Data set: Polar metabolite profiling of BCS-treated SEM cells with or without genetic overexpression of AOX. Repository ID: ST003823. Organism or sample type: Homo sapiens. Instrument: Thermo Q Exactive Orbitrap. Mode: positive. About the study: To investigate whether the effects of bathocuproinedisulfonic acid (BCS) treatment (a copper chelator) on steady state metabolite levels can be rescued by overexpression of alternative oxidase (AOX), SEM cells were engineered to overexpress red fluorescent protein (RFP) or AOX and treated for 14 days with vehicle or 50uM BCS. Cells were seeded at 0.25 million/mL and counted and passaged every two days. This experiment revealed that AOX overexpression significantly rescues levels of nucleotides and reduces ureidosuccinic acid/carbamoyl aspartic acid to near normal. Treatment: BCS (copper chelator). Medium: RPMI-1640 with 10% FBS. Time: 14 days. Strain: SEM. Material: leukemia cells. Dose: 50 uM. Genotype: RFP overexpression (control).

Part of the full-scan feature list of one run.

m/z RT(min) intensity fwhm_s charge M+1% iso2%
83.085 6.55 4.9e4 32 - - -
71.085 6.55 4.8e4 9 - - -
95.060 6.55 4.6e4 56 - - -
187.096 6.55 4.5e4 66 - - -
216.122 6.55 4.5e4 10 - - -
214.070 6.58 3.8e5 24 1 12 -
359.011 6.58 3.5e5 42 - - -
282.119 6.58 6.3e4 12 - - -
196.060 6.58 5.2e4 24 - - -
177.054 6.58 4.1e4 54 - - -
202.143 6.58 4.0e4 36 - - -
179.091 6.58 3.8e4 36 - - -
178.122 6.60 4.3e5 26 - - -
170.117 6.60 1.0e5 64 - - -
90.091 6.63 2.8e5 15 - - -
124.024 6.63 6.9e4 24 - - -
99.055 6.63 4.2e4 14 - - -
424.943 6.63 4.0e4 30 - - -
346.088 6.63 3.9e4 30 - - -
150.112 6.65 4.6e4 32 - - -
441.002 6.65 4.2e4 35 - - -
212.102 6.68 2.2e5 17 - - -
408.969 6.68 1.6e5 39 - - -
203.175 6.68 1.3e5 24 - - -
375.005 6.68 1.3e5 60 - - -
168.123 6.68 9.9e4 731 - - -
179.127 6.68 4.5e4 36 - - -
136.075 6.68 4.2e4 51 - - -
304.050 6.70 2.2e5 41 - - -
146.044 6.70 7.7e4 30 - - -
133.072 6.73 1.1e5 15 - - -
145.072 6.73 1.1e5 14 - - -
204.134 6.73 8.3e4 14 - - -
284.196 6.73 4.0e4 27 - - -
205.104 6.75 2.7e5 12 - - -
173.164 6.75 1.6e5 15 - - -
134.081 6.75 1.2e5 20 - - -
209.076 6.75 7.6e4 71 - - -
194.092 6.75 7.0e4 20 - - -
360.015 6.75 5.0e4 45 - - -
161.164 6.78 5.3e5 30 - - -
227.086 6.78 2.4e5 14 - - -
345.085 6.78 1.5e5 41 - - -
462.985 6.78 5.4e4 36 - - -
202.016 6.78 5.0e4 39 - - -
261.120 6.78 4.0e4 23 - - -
159.149 6.83 7.5e4 14 - - -
148.096 6.86 2.0e5 21 - - -
202.118 6.86 1.6e5 32 - - -
214.032 6.86 1.3e5 30 - - -
212.149 6.86 4.2e4 48 - - -
279.057 6.86 3.9e4 15 - - -
300.068 6.88 2.2e5 17 - - -
115.123 6.88 5.7e4 35 - - -
152.128 6.88 5.4e4 57 - - -
162.168 6.88 5.1e4 26 - - -
247.042 6.88 4.6e4 32 - - -
102.091 6.88 4.6e4 20 - - -
397.143 6.93 1.5e5 14 - - -
165.087 6.93 1.0e5 9 - - -
214.143 6.96 4.3e5 12 1 12 -
166.097 6.96 3.7e5 14 - - -
440.941 6.96 1.0e5 38 - - -
374.985 6.96 6.2e4 41 - - -
121.086 6.96 4.2e4 17 - - -
112.099 6.96 4.0e4 12 - - -
316.041 6.96 4.0e4 14 - - -
213.148 6.96 3.8e4 32 - - -
252.122 6.96 3.7e4 11 - - -
136.105 6.96 3.7e4 18 - - -
505.383 6.96 3.7e4 9 - - -
232.042 6.98 1.7e5 33 - - -
380.993 6.98 7.1e4 20 - - -
120.061 6.98 6.7e4 18 - - -
84.044 7.01 2.7e5 24 - - -
103.039 7.01 1.9e5 21 - - -
124.024 7.01 1.4e5 24 - - -
120.070 7.01 6.9e4 11 - - -
166.122 7.01 6.6e4 11 - - -
157.133 7.03 9.1e4 42 - - -
222.054 7.03 8.9e4 32 - - -
120.062 7.03 7.8e4 14 - - -
174.997 7.03 7.1e4 20 - - -
162.008 7.03 6.3e4 29 - - -
309.040 7.03 5.8e4 20 - - -
358.195 7.03 5.7e4 15 - - -
210.100 7.03 4.9e4 41 - - -
286.248 7.03 4.0e4 35 - - -
428.382 7.03 3.9e4 11 - - -
518.255 7.03 3.7e4 15 - - -
367.091 7.06 2.0e5 18 - - -
444.377 7.06 1.8e5 117 1 27 -
461.357 7.06 1.2e5 117 - - -
162.997 7.06 8.9e4 17 - - -
142.035 7.06 8.2e4 26 - - -
85.028 7.06 6.6e4 27 - - -
234.982 7.06 5.7e4 12 - - -
89.107 7.06 5.4e4 35 - - -
243.964 7.06 3.9e4 17 - - -
181.028 7.08 3.9e5 29 - - -
140.002 7.08 2.3e5 27 - - -
206.077 7.08 1.3e5 29 - - -
721.500 7.08 1.2e5 116 - - -
224.039 7.08 1.1e5 21 - - -
183.061 7.08 8.9e4 29 - - -
457.302 7.08 7.1e4 92 - - -
120.070 7.08 7.0e4 17 - - -
246.074 7.08 6.9e4 48 - - -
184.144 7.08 5.6e4 8 - - -
241.079 7.11 1.6e5 9 - - -
396.159 7.11 7.5e4 19 - - -
299.083 7.13 5.5e5 15 1 13 -
219.097 7.13 5.3e5 10 - - -
230.113 7.13 1.7e5 20 - - -
124.024 7.13 1.4e5 10 - - -
413.139 7.13 1.3e5 10 - - -
315.058 7.13 9.1e4 15 - - -
170.081 7.13 7.1e4 9 - - -
177.087 7.13 4.7e4 9 - - -
132.095 7.13 4.4e4 9 - - -
121.062 7.13 4.3e4 12 - - -
227.102 7.13 4.2e4 8 - - -
168.076 7.13 3.8e4 8 - - -
234.076 7.16 5.3e5 13 1 10 -
259.092 7.16 5.2e5 16 - - -
189.087 7.16 3.5e5 9 - - -
776.959 7.16 3.2e5 9 1 37 24
159.185 7.16 2.0e5 149 - - -
754.976 7.16 1.9e5 9 - - -
101.107 7.16 1.6e5 13 - - -
287.086 7.16 1.4e5 9 - - -
653.099 7.16 1.3e5 10 - - -
600.073 7.16 1.3e5 9 - - -
204.043 7.16 1.1e5 20 - - -
201.087 7.16 1.1e5 16 - - -
168.068 7.16 1.0e5 15 - - -
176.037 7.16 9.7e4 9 - - -
358.123 7.16 9.3e4 10 - - -
267.108 7.16 8.9e4 7 - - -
205.082 7.16 8.9e4 7 - - -
792.932 7.16 8.8e4 7 - - -
228.097 7.16 8.6e4 6 - - -
353.096 7.16 8.3e4 12 - - -
722.503 7.16 7.1e4 96 - - -
173.092 7.16 7.0e4 16 - - -
298.052 7.16 6.8e4 6 - - -
198.087 7.16 6.7e4 9 - - -
271.092 7.16 6.1e4 7 - - -
429.998 7.16 5.7e4 6 - - -
252.188 7.16 4.4e4 66 - - -
112.039 7.16 4.1e4 42 - - -
185.153 7.16 3.9e4 32 - - -
194.048 7.18 5.4e5 10 - - -
130.050 7.18 4.8e5 12 - - -
367.003 7.18 4.0e5 10 1 15 -
182.048 7.18 3.9e5 9 - - -
158.044 7.18 3.7e5 10 - - -
297.068 7.18 3.0e5 9 - - -
559.994 7.18 2.8e5 9 1 28 35
157.060 7.18 2.4e5 10 - - -
187.107 7.18 2.4e5 12 - - -
123.096 7.18 2.2e5 10 - - -
164.091 7.18 2.0e5 12 - - -
213.087 7.18 1.8e5 10 - - -
125.071 7.18 1.4e5 100 - - -
258.107 7.18 1.3e5 9 - - -
171.076 7.18 1.3e5 10 - - -
149.070 7.18 1.2e5 9 - - -
216.097 7.18 1.2e5 7 - - -
141.066 7.18 9.7e4 18 - - -
273.071 7.18 9.2e4 9 - - -
409.083 7.18 9.0e4 7 - - -
195.076 7.18 9.0e4 10 - - -
346.053 7.18 8.7e4 7 - - -
486.062 7.18 8.4e4 6 - - -
184.060 7.18 8.2e4 18 - - -
126.055 7.18 7.7e4 9 - - -
294.081 7.18 7.1e4 15 - - -
386.117 7.18 6.9e4 7 - - -
146.081 7.18 6.7e4 12 - - -
227.065 7.18 6.6e4 6 - - -
178.107 7.18 5.5e4 9 - - -
140.034 7.18 5.4e4 7 - - -
383.100 7.18 5.3e4 12 - - -
260.075 7.18 5.2e4 32 - - -
481.050 7.18 5.0e4 6 - - -
371.190 7.18 4.9e4 6 - - -
293.097 7.18 4.0e4 9 - - -
261.143 7.21 4.0e5 10 - - -
274.079 7.21 3.6e5 7 - - -
387.101 7.21 3.4e5 10 - - -
276.070 7.21 2.7e5 10 - - -
207.062 7.21 2.6e5 9 - - -
325.062 7.21 2.5e5 9 - - -
538.004 7.21 2.3e5 9 - - -
320.076 7.21 2.1e5 10 - - -
217.081 7.21 2.0e5 9 - - -
217.117 7.21 1.9e5 15 - - -
433.106 7.21 1.6e5 10 - - -
130.122 7.21 1.6e5 31 - - -
279.057 7.21 1.4e5 15 - - -
234.096 7.21 1.3e5 106 - - -
278.074 7.21 1.2e5 9 - - -
172.060 7.21 1.1e5 12 - - -
144.065 7.21 9.2e4 22 - - -
199.071 7.21 8.0e4 7 - - -
176.992 7.21 7.8e4 9 - - -
235.153 7.21 7.6e4 241 - - -
334.159 7.21 7.3e4 6 - - -
165.113 7.21 6.6e4 39 - - -
216.086 7.21 6.6e4 9 - - -
174.076 7.21 6.6e4 13 - - -
154.049 7.21 6.5e4 109 - - -
385.086 7.21 5.1e4 7 - - -
153.065 7.21 5.1e4 22 - - -
276.118 7.21 4.9e4 10 - - -
160.133 7.23 5.1e5 12 - - -
190.107 7.23 5.1e5 16 - - -
124.087 7.23 3.1e5 21 - - -
155.010 7.23 2.5e5 9 - - -
270.073 7.23 2.0e5 7 - - -
288.070 7.23 1.5e5 9 - - -
128.034 7.23 1.5e5 9 - - -
202.071 7.23 9.3e4 16 - - -
183.076 7.23 8.8e4 10 - - -
377.164 7.23 7.5e4 60 - - -
185.117 7.23 6.6e4 160 - - -
171.040 7.23 6.5e4 9 - - -
211.096 7.23 6.4e4 160 - - -
252.996 7.23 6.4e4 159 - - -
415.096 7.23 6.2e4 9 - - -
207.159 7.23 6.0e4 156 - - -
146.027 7.23 5.9e4 7 - - -
168.065 7.23 4.8e4 16 - - -
760.211 7.23 4.5e4 29 - - -
277.135 7.23 4.4e4 9 - - -
287.221 7.23 4.3e4 107 - - -
152.070 7.23 4.0e4 60 - - -
176.128 7.26 1.1e5 16 - - -
239.066 7.26 9.1e4 13 - - -
684.194 7.26 7.8e4 166 - - -
233.174 7.26 7.7e4 66 - - -
302.098 7.26 7.5e4 13 - - -
260.095 7.26 7.5e4 16 - - -
175.090 7.26 7.4e4 79 - - -
279.179 7.26 6.4e4 153 - - -
198.112 7.26 5.2e4 12 - - -
107.070 7.26 5.2e4 113 - - -
165.065 7.26 4.3e4 10 - - -
121.087 7.28 1.9e5 15 - - -
154.044 7.28 1.8e5 185 - - -
392.164 7.28 1.7e5 10 - - -
291.081 7.28 1.3e5 9 - - -
202.180 7.28 1.2e5 107 - - -
304.065 7.28 1.1e5 15 - - -
356.121 7.28 1.1e5 12 - - -
354.200 7.28 1.0e5 16 - - -
244.093 7.28 8.6e4 9 - - -
125.096 7.28 7.4e4 27 - - -
147.047 7.28 7.3e4 6 - - -
184.180 7.28 6.7e4 71 - - -
270.115 7.28 6.1e4 25 - - -
186.148 7.28 5.5e4 18 - - -
71.085 7.28 5.4e4 13 - - -
267.195 7.28 5.1e4 25 - - -
220.117 7.28 4.4e4 15 - - -
174.997 7.31 2.4e5 10 - - -
366.049 7.31 1.7e5 12 - - -
157.097 7.31 1.5e5 16 - - -
481.112 7.31 1.4e5 10 - - -
176.091 7.31 1.3e5 18 - - -
501.388 7.31 1.1e5 15 - - -
150.127 7.31 1.1e5 98 - - -
142.122 7.31 8.7e4 104 - - -
248.076 7.31 8.0e4 7 - - -
199.096 7.31 6.7e4 10 - - -
200.037 7.31 6.5e4 25 - - -
359.252 7.31 5.9e4 15 - - -
498.280 7.31 5.7e4 7 - - -
163.111 7.31 5.3e4 7 - - -
186.112 7.31 4.5e4 47 - - -
71.068 7.33 2.8e5 13 - - -
327.156 7.33 2.6e5 13 - - -
155.045 7.33 2.0e5 9 - - -
372.137 7.33 2.0e5 9 - - -
321.127 7.33 1.5e5 22 - - -
152.016 7.33 1.1e5 101 - - -
778.507 7.33 1.1e5 15 - - -
506.345 7.33 1.0e5 12 - - -
190.049 7.33 1.0e5 145 - - -
178.159 7.33 9.6e4 24 - - -
214.180 7.33 9.2e4 59 - - -
280.161 7.33 8.9e4 160 - - -
219.018 7.33 8.3e4 12 - - -
139.119 7.33 8.0e4 24 - - -
227.054 7.33 7.8e4 15 - - -
222.112 7.33 7.8e4 66 - - -
261.241 7.33 7.5e4 39 - - -
87.104 7.33 6.9e4 16 - - -
79.021 7.33 6.7e4 83 - - -
74.072 7.33 6.7e4 7 - - -
451.004 7.33 6.6e4 6 - - -
487.126 7.33 6.5e4 9 - - -
293.174 7.33 6.4e4 50 - - -
294.226 7.33 6.3e4 111 - - -
358.366 7.33 5.9e4 51 - - -
98.060 7.33 4.7e4 6 - - -
211.053 7.33 4.7e4 48 - - -
81.044 7.33 3.9e4 15 - - -
152.047 7.36 4.4e5 189 - - -
116.065 7.36 4.3e5 13 - - -
294.053 7.36 3.8e5 110 1 16 -
146.117 7.36 2.4e5 10 - - -
116.036 7.36 2.0e5 9 - - -
116.081 7.36 1.9e5 12 - - -
116.062 7.36 1.7e5 16 - - -
308.132 7.36 1.6e5 22 - - -
158.092 7.36 1.5e5 13 - - -
116.057 7.36 1.4e5 13 - - -
122.078 7.36 1.1e5 16 - - -
393.289 7.36 8.9e4 213 - - -
138.091 7.36 7.4e4 9 - - -
164.143 7.36 7.2e4 38 - - -
169.122 7.36 7.0e4 162 - - -
159.149 7.36 6.8e4 12 - - -
499.065 7.36 6.7e4 7 - - -
312.113 7.36 6.6e4 54 - - -
438.376 7.36 5.9e4 32 - - -
159.112 7.36 5.3e4 83 - - -
184.112 7.36 5.3e4 9 - - -
179.127 7.36 5.1e4 71 - - -
309.040 7.36 5.0e4 12 - - -
216.122 7.36 4.9e4 12 - - -
71.085 7.36 4.5e4 38 - - -
122.096 7.38 4.2e5 209 - - -
115.039 7.38 2.0e5 18 - - -
157.170 7.38 1.2e5 53 - - -
246.060 7.38 9.8e4 15 - - -
200.128 7.38 8.5e4 33 - - -
290.268 7.38 8.0e4 174 - - -
760.574 7.38 6.8e4 15 - - -
440.941 7.38 6.5e4 35 - - -
279.092 7.38 6.5e4 160 - - -
208.074 7.38 5.8e4 10 - - -
461.205 7.38 4.3e4 10 - - -
133.101 7.38 4.3e4 21 - - -
172.169 7.38 4.1e4 9 - - -
177.054 7.38 4.0e4 42 - - -
203.138 7.41 2.2e5 13 - - -
144.138 7.41 1.7e5 101 - - -
323.107 7.41 7.1e4 9 - - -
207.123 7.41 6.3e4 51 - - -
456.160 7.41 6.1e4 13 - - -
194.102 7.41 6.0e4 10 - - -
307.112 7.41 5.8e4 18 - - -
310.175 7.41 4.9e4 10 - - -
368.262 7.41 4.7e4 83 - - -
285.057 7.43 4.4e5 20 1 10 -
241.154 7.43 4.3e5 19 1 13 -
136.112 7.43 1.3e5 130 - - -
664.452 7.43 7.5e4 45 - - -
319.062 7.43 7.4e4 26 - - -
230.065 7.43 6.9e4 28 - - -
611.178 7.43 6.4e4 59 - - -
255.008 7.43 5.8e4 42 - - -
236.997 7.43 5.8e4 39 - - -
389.030 7.43 5.3e4 9 - - -
156.138 7.43 5.3e4 18 - - -
388.252 7.43 5.3e4 7 - - -
421.320 7.43 4.9e4 109 - - -
213.148 7.43 4.8e4 41 - - -
301.030 7.46 9.7e4 18 - - -
197.044 7.46 7.3e4 13 - - -
187.071 7.46 7.1e4 20 - - -
367.047 7.46 5.9e4 16 - - -
289.072 7.46 5.8e4 10 - - -
116.106 7.46 5.6e4 45 - - -
330.007 7.46 5.1e4 47 - - -
143.154 7.46 5.0e4 60 - - -
759.212 7.46 4.9e4 41 - - -
348.101 7.46 4.1e4 23 - - -
249.107 7.48 5.3e5 6 - - -
185.092 7.48 4.7e5 6 - - -
418.959 7.48 4.2e5 15 - - -
814.926 7.48 2.6e5 9 - - -
303.081 7.48 1.8e5 18 - - -
221.112 7.48 1.1e5 47 - - -
166.097 7.48 6.4e4 35 - - -
310.109 7.48 5.8e4 53 - - -
166.086 7.48 4.5e4 38 - - -
175.148 7.48 4.0e4 8 - - -
119.049 7.51 4.1e5 12 - - -
147.044 7.51 4.1e5 12 - - -
144.096 7.51 3.1e5 12 - - -
189.123 7.51 2.2e5 14 - - -
132.065 7.51 1.0e5 20 - - -
118.065 7.51 1.0e5 20 - - -
191.111 7.51 8.8e4 14 - - -
182.089 7.51 8.3e4 12 - - -
126.072 7.51 7.7e4 9 - - -
